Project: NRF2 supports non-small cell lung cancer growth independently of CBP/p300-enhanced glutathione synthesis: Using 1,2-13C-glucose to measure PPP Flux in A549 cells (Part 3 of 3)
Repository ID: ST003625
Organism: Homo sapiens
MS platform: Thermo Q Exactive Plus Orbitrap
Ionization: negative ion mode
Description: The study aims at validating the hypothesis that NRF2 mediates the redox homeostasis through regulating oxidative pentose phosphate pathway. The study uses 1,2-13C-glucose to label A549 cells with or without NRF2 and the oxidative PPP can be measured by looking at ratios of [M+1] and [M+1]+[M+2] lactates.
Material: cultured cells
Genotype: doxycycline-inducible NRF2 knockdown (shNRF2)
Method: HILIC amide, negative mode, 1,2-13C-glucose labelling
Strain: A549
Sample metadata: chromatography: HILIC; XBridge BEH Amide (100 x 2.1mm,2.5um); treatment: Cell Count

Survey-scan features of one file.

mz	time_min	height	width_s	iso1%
107.049	0.88	8.2e5	4	-
134.046	0.88	2.5e6	8	-
65.013	0.88	2.0e6	1	-
271.985	0.88	1.1e6	3	8
248.985	0.88	4.1e5	6	-
172.991	0.90	3.2e6	3	7
182.009	0.90	7.8e5	3	-
215.002	0.90	7.2e5	3	-
141.016	0.91	5.0e6	9	-
135.970	0.91	3.3e6	3	2
116.927	0.91	2.3e6	6	-
68.995	0.92	4.3e6	1	-
197.963	0.92	2.3e6	7	-
113.988	0.92	1.2e6	1	-
103.975	0.92	4.7e5	3	-
348.954	0.93	6.1e5	5	-
101.980	0.93	4.1e5	3	-
318.905	0.93	4.1e5	2	-
248.986	0.93	3.9e5	5	-
146.907	0.93	1.7e6	2	-
148.906	0.93	7.5e5	3	-
180.972	0.93	4.1e5	6	-
129.091	0.94	5.3e5	26	-
237.839	0.95	5.4e5	4	-
235.841	0.95	5.1e5	5	-
283.264	0.95	4.2e6	60	19
384.936	0.95	2.6e6	4	7
152.977	0.95	1.9e6	4	-
154.973	0.95	1.6e6	5	-
520.910	0.95	1.2e6	3	-
264.935	0.95	1.0e6	4	-
488.238	0.95	5.6e5	3	-
424.888	0.95	4.3e5	3	-
290.851	0.96	1.5e6	4	-
125.899	0.96	5.0e5	3	-
262.880	0.96	4.2e5	4	-
214.832	0.97	1.7e6	6	-
158.060	0.97	1.3e6	2	-
303.766	0.97	1.0e6	3	-
249.964	0.97	9.1e5	4	-
374.245	0.97	8.7e5	2	28
395.701	0.97	7.4e5	3	-
438.808	0.97	5.9e5	4	-
381.782	0.97	5.6e5	3	-
301.768	0.97	5.5e5	3	-
434.266	0.97	4.4e5	3	27
223.798	0.97	4.0e5	2	-
439.800	0.97	3.9e5	3	-
201.918	0.97	2.3e6	4	5
292.849	0.97	1.7e6	3	-
428.837	0.97	1.6e6	5	-
212.834	0.97	1.5e6	6	-
194.988	0.97	1.5e6	6	-
306.769	0.97	1.4e6	3	-
126.904	0.97	1.2e6	3	-
437.803	0.97	9.7e5	4	-
346.872	0.97	8.0e5	11	-
435.805	0.97	7.6e5	4	-
312.731	0.97	7.5e5	3	24
216.830	0.97	6.5e5	7	-
305.763	0.97	6.3e5	3	-
217.836	0.97	6.0e5	4	-
393.703	0.97	5.7e5	3	-
385.731	0.97	4.9e5	2	-
241.217	0.97	4.4e5	4	-
379.784	0.97	4.2e5	3	-
404.667	0.97	4.1e5	2	-
397.700	0.97	4.0e5	3	-
430.835	0.97	3.9e5	5	-
240.058	0.98	2.1e6	2	-
215.837	0.98	1.4e6	4	-
224.027	0.98	9.0e5	3	15
149.944	0.98	7.2e5	17	-
517.770	0.98	4.3e5	5	-
339.904	0.98	4.4e6	7	5
294.800	0.98	2.8e6	4	-
207.865	0.98	2.1e6	6	-
426.839	0.98	2.0e6	5	8
241.056	0.98	1.6e6	3	-
304.771	0.98	1.4e6	3	-
236.879	0.98	1.1e6	6	-
383.733	0.98	5.8e5	4	-
292.802	0.99	2.1e6	4	-
296.798	0.99	1.3e6	4	-
125.899	0.99	5.9e5	1	-
105.954	0.99	4.1e5	9	-
65.013	1.00	2.1e6	6	-
126.904	1.00	1.3e6	3	-
91.029	1.00	5.9e5	6	-
147.946	1.01	1.5e6	8	-
238.877	1.01	8.7e5	6	-
103.956	1.01	6.9e5	25	-
199.170	1.01	4.1e5	105	16
198.113	1.01	4.0e5	3	-
225.062	1.02	1.1e6	2	-
166.040	1.02	4.7e5	3	-
165.040	1.03	5.0e6	2	5
61.987	1.03	2.6e6	1	-
68.013	1.04	1.1e6	3	-
197.996	1.04	1.3e6	4	10
